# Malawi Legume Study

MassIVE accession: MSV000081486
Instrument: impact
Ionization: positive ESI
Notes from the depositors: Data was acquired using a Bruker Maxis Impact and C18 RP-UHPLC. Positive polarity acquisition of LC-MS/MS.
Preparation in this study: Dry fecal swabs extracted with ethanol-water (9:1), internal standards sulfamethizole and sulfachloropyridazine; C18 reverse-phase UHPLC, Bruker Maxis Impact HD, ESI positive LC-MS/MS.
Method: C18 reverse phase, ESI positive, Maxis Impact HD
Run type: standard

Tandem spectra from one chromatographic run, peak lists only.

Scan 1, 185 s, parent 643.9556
**top (60-100%)** 641.0012
**high (25-60%)** 602.0457
**mid (5-25%)** 152.1447	177.0917	182.1447	186.9635	233.9272	237.0695	241.9136	273.9588	290.0175	320.8387	334.0941	367.4187	384.0002	402.7980	407.0638	433.9931	444.8761	470.9919	472.0197	478.9883	483.9066	504.9689	508.7549	523.6630	551.0344	570.9586	582.0129	600.7263	601.9692	619.9537	622.0352	623.8723	640.1628	641.9881

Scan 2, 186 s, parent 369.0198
**top (60-100%)** 247.9330
**high (25-60%)** 255.9604	271.9286	337.9703
**mid (5-25%)** 97.0996	152.9833	153.0924	168.9789	185.9485	189.9684	246.9351	251.1584	263.0879	263.9312	267.9305	285.9607	296.1798	297.9242	307.9937	317.9877	347.6979	348.3738	348.6592	367.1773

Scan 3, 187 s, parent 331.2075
**top (60-100%)** 149.0598	331.2078
**mid (5-25%)** 105.0085	105.0317	111.0451	150.0630	159.0103	177.0207	279.0202	315.1308	329.1911
**low (0-5%)** 123.1141	149.0094	194.1278	212.9366	214.9057	220.8962	274.9918	275.0704	276.9790	278.9441	284.9150	302.2114	310.0012	328.0103

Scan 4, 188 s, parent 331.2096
**top (60-100%)** 331.2105
**high (25-60%)** 149.0612
**mid (5-25%)** 150.0631	329.1945
**low (0-5%)** 89.0557	98.9845	105.0291	124.9903	140.0658	149.0188	155.1073	176.9763	189.0294	204.9782	207.1177	216.9797	231.0099	245.0260	260.0588	264.8779	270.1937	272.0335	290.0213	298.8896	302.0158	322.9427	329.0525

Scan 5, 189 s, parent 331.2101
**top (60-100%)** 331.2099
**high (25-60%)** 149.0590
**mid (5-25%)** 150.0635	329.1990
**low (0-5%)** 82.9472	105.0342	106.0648	116.0828	160.8875	205.0779	206.0003	218.0483	228.9676	230.8936	233.2245	244.0500	263.0873	266.1425	273.0226	280.9907	291.0058	303.1092	316.1342	329.1176

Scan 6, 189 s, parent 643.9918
**top (60-100%)** 602.0214	641.0007
**high (25-60%)** 252.9106	264.8819	279.0044	331.9529	435.1056	500.4849	521.9967	535.9667	550.1218	583.1797	622.0332	634.4395	641.5427
**mid (5-25%)** 99.9850	244.9406	262.9227	265.9211	282.9121	302.9881	306.9197	318.9673	337.0195	366.7796	373.8584	397.9380	483.4129	486.3820	504.4901	526.7333	594.9980	597.0489	607.9070	619.9034	639.0847

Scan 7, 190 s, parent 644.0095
**top (60-100%)** 644.0104
**mid (5-25%)** 641.0098	641.5054
**low (0-5%)** 190.0198	214.9189	228.9017	265.9194	271.9383	289.9722	295.0506	311.9160	320.9084	326.8694	345.9366	419.1759	475.4416	500.0268	506.9695	510.7913	518.1143	520.0010	525.6922	528.6931	536.3220	550.8535	555.7703	559.1385	560.7912	592.7646	598.1627	602.0223	602.9897	603.0228	622.0606	640.9140	641.9741

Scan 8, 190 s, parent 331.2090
**top (60-100%)** 331.2104
**high (25-60%)** 149.0600
**low (0-5%)** 87.0332	148.8504	149.0312	165.0325	190.9601	201.0086	209.0353	215.1226	228.9757	244.0493	260.0480	262.1242	265.1451	272.0174	303.1776	304.8866	308.9058	311.9981	321.0149	329.1716	329.1912	329.2390

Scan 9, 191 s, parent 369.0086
**top (60-100%)** 285.0726	348.7332
**high (25-60%)** 148.9727	158.9328	191.0069	230.9689	251.9318	265.1452	267.9221	283.0526	285.9908	288.9871	299.9857	308.0716	317.1049	328.0046	328.7041	329.0046	338.7158	339.2265	340.0110	342.8226	349.0017	349.9882	351.0061	358.0102	360.0170	361.0126	367.1491	367.2102	367.2806

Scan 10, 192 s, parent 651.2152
**top (60-100%)** 337.1067
**mid (5-25%)** 83.0337	233.9753	318.0516	338.1005	339.1125	340.1251	546.7520	557.8040	566.9793	569.9467	590.2342	609.5070	622.0336
**low (0-5%)** 197.0090	305.1165	316.9063	333.1605	337.0425	338.8225	340.9353	373.0771	373.1184	383.0549	421.1032	460.7841	477.1694	484.2239	498.9778	544.9097	547.9904	562.1434	579.8794	591.3692	594.8984	609.3864

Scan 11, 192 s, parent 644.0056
**top (60-100%)** 644.0094
**mid (5-25%)** 602.0216	641.0052	641.5075
**low (0-5%)** 152.8877	201.0460	237.9865	257.0401	271.0807	288.9369	305.9391	311.9504	331.9392	332.9257	356.9275	365.1385	405.9287	415.4644	418.9585	430.0753	440.8240	456.0482	456.6546	492.1348	492.4516	498.9115	513.7356	524.7944	528.5348	541.9821	582.0105	622.0308	624.7380	631.0087	638.0018	642.0079

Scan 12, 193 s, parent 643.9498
**top (60-100%)** 641.0098
**high (25-60%)** 602.0199	641.4905	643.9550
**mid (5-25%)** 83.0213	186.9114	187.9502	200.9889	226.9517	255.0002	284.9259	300.9438	309.2300	313.0135	337.1688	354.9414	364.8852	369.9626	398.9727	407.0687	422.9210	433.6511	455.9806	477.9639	481.2895	497.7127	528.0301	530.5453	551.5543	552.1481	562.8758	602.9837	603.0259	626.2201	641.2556	642.0136

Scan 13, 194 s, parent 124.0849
**top (60-100%)** 124.0875
**mid (5-25%)** 79.0533	83.0590	84.9598	96.0815	102.9701
**low (0-5%)** 107.0614

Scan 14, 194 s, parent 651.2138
**top (60-100%)** 337.1029
**mid (5-25%)** 222.0382	250.9896	321.0305	338.1087	357.0610	430.2061	444.2796	589.9481	593.9720
**low (0-5%)** 85.0297	175.9497	185.0934	237.0218	285.0579	314.0673	320.9917	330.0255	339.2195	339.7418	391.8334	403.0844	407.9158	424.8619	439.8979	476.9479	500.5265	540.1819	553.0010	570.0330	571.0738	579.0114	582.0266	584.1033	607.0795	649.0504

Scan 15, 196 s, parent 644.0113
**top (60-100%)** 644.0094
**high (25-60%)** 333.0596
**mid (5-25%)** 249.9994	332.0767	337.1077	338.1050	358.9941	562.0063	583.0265	602.0255	603.0520	641.0115	641.4921
**low (0-5%)** 248.9216	265.9451	288.9313	310.9505	327.0131	353.0585	365.8950	373.0229	385.0674	389.1106	393.9850	431.1738	444.9319	509.9894	538.0587	540.0035	559.0226	566.9823	571.8125	572.8987	599.9763	621.9972	623.2891

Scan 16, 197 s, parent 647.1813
**top (60-100%)** 337.1078	644.0110
**high (25-60%)** 333.0605	645.0138
**mid (5-25%)** 253.0797	311.0804	338.1068	349.0234	367.8854	397.0571	622.0220	643.9117	644.9353
**low (0-5%)** 180.9100	194.9842	202.8970	207.0615	227.9150	237.0305	325.0234	333.1688	334.0660	335.0657	343.0455	351.1241	356.2197	372.9370	486.9919	538.4909	571.2012	588.5399	594.5457	611.7726	623.0978	626.0268	644.1249

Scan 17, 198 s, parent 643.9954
**top (60-100%)** 602.0260	640.9990
**high (25-60%)** 333.0597	337.1111	518.0109	603.0347	642.2571
**mid (5-25%)** 185.9488	190.9651	204.0858	204.9784	227.9672	229.9556	245.0139	275.9440	293.9891	299.1590	301.1149	314.8826	327.9474	341.0073	354.9366	357.9340	367.0541	435.9855	456.9878	477.9500	498.9989	515.0874	542.0039	593.6819	622.0543	630.9839	637.9733	641.5209	641.6133

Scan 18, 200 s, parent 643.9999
**top (60-100%)** 602.0245	641.0121
**high (25-60%)** 296.7501	327.9341	360.2383	365.8523	421.4666	455.9947	488.0764	545.9031	555.9874	602.6506	622.0310	641.4993
**mid (5-25%)** 215.0221	247.9321	253.0233	334.1558	350.8889	373.9588	429.1702	450.4948	474.9107	487.0106	517.1285	553.0298	553.9702	554.4553	566.8979	566.9639	575.9682	628.3239	633.8023	641.1339	641.3825	641.4370

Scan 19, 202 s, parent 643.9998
**top (60-100%)** 640.9965
**mid (5-25%)** 93.0376	186.9650	229.9043	240.0908	272.9578	291.9644	323.0341	326.9843	330.0937	355.1997	389.9836	394.9535	430.9904	434.1209	447.0060	448.7410	454.4598	485.3999	500.9914	510.0500	511.0408	514.5168	539.9948	545.9977	559.9586	582.0193	589.0089	601.0101	602.0200	603.0111	610.5997	618.9350	622.0460	638.9717	641.3867

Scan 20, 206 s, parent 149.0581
**top (60-100%)** 149.0584
**mid (5-25%)** 99.0033	105.0329	127.9729
**low (0-5%)** 122.0155

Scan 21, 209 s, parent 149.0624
**top (60-100%)** 149.0586
**mid (5-25%)** 77.0411	80.9972	105.0300	110.0092	112.0166	121.0187	121.0385	123.0902	130.0868	136.0067

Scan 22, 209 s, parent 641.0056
**top (60-100%)** 641.0023
**high (25-60%)** 602.0232
**mid (5-25%)** 229.9061	239.1947	266.9163	285.9813	288.9604	299.9025	309.9570	327.9611	337.1119	373.8603	386.2270	391.0845	408.8445	426.8228	439.9813	493.1162	504.8802	521.1933	527.9791	543.9785	548.7856	553.5053	557.5829	558.6981	562.9805	568.1815	577.0403	582.0081	587.9506	602.8578	603.0263	615.4794	622.0283	637.9808

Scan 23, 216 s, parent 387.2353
**top (60-100%)** 387.2308
**mid (5-25%)** 117.0894	121.1015	154.0133	166.9827	174.0091	174.8774	174.9836	176.1369	189.9443	194.0946	208.8913	217.0815	232.9816	247.0631	264.0465	266.2344	284.0378	285.9533	299.1616	300.9984	308.0696	315.0380	323.0873	329.1263	330.9589	336.0218	363.2552	369.0275	373.1911	385.1079	385.2407

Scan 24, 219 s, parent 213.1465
**top (60-100%)** 213.1435
**mid (5-25%)** 84.9614	99.9848	134.8831	135.1163	143.9975	153.0932	162.0076	167.9621	173.0492	189.0174	190.9680	191.1054	195.1337	198.0819	203.0620	205.0383

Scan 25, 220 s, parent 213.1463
**top (60-100%)** 213.1467
**mid (5-25%)** 84.9607	85.0649	122.0613	126.9893	133.0918	138.9607	143.9982	150.0578	152.9501	162.0086	177.1294	177.1645	178.9721	180.0201	186.0621	188.0421	189.9672	191.0112	195.1230	196.1310	204.1061

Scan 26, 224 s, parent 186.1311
**top (60-100%)** 163.1152
**high (25-60%)** 84.9585
**mid (5-25%)** 75.0232	79.0204	80.9486	95.0196	98.9873	107.0232	116.0016	117.9769	120.9829	140.0036	142.0857	142.9995	144.0040	144.0605	145.0982	151.0707	158.9263	162.0045	164.1161	164.9452	169.0468	177.0173	181.1258	181.8727	181.9538	182.1240	186.1319

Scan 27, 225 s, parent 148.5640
**top (60-100%)** 105.0329
**mid (5-25%)** 81.0420	103.0319	107.9498	121.0307	130.0056

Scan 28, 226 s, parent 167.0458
**top (60-100%)** 84.9591
**high (25-60%)** 102.9683	124.0877
**mid (5-25%)** 120.9800	125.0817	125.0935	138.9926	143.9963	144.9608	147.1135	150.0649	151.9791	162.0074
**low (0-5%)** 84.9372

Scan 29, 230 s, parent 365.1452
**top (60-100%)** 97.9905	113.0535	171.0051	178.9874	216.9134	271.9336	325.1822	338.2141	351.0210	363.1751
**high (25-60%)** 200.8587	214.9839	223.0243	230.9665	240.1259	243.0976	264.0214	275.0602	289.0107	303.2588	304.1351	363.1268

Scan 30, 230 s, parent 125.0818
**top (60-100%)** 84.9589
**high (25-60%)** 125.0796
**mid (5-25%)** 96.0441	102.9730	120.9591
